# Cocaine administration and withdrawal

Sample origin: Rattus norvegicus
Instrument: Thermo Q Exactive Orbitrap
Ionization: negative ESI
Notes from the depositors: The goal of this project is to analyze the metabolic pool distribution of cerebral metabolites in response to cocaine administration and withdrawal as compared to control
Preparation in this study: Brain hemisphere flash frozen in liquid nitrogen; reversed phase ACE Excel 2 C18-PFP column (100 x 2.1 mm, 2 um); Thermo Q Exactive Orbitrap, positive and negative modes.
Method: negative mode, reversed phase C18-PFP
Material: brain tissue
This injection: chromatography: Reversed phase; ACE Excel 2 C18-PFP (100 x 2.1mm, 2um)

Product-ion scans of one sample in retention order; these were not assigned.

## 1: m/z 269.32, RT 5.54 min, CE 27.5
155.05 19
163.13 13
203.80 25
225.34 12
239.07 13
251.27 396
252.33 52
254.28 11
269.22 999

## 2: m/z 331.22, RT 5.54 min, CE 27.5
313.28 999
314.37 153
331.28 30

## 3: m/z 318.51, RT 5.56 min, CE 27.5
285.60 29
297.45 84
298.42 999
299.57 230
302.95 57
313.39 28
318.62 25

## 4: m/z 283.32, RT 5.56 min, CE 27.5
265.11 709
266.34 288
283.24 999

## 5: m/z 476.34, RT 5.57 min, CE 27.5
214.11 21
279.17 999
280.23 141

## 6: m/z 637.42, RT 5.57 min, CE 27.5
295.36 539
296.35 126
317.45 144
318.58 306
319.42 162
378.54 139
505.43 999
506.55 148
605.68 145
637.35 303

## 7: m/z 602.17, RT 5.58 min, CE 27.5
295.26 328
455.16 146
499.61 327
500.66 296
501.74 318
526.62 214
528.34 148
540.02 158
543.71 999
584.67 237

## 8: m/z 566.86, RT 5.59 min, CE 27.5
376.28 293
495.48 168
509.47 140
522.62 646
523.62 248
549.02 360
549.77 999
550.78 521
551.55 120
567.05 144

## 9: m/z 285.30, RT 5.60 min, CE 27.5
266.32 999
267.60 94
268.42 43
285.48 275

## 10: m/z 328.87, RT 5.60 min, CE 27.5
284.63 60
285.36 94
296.32 22
310.33 99
311.34 999
312.27 130
313.27 65

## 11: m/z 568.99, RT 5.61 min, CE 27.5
283.33 999
284.25 79
407.29 21

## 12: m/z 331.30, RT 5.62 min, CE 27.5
313.29 999
314.27 216
331.27 41
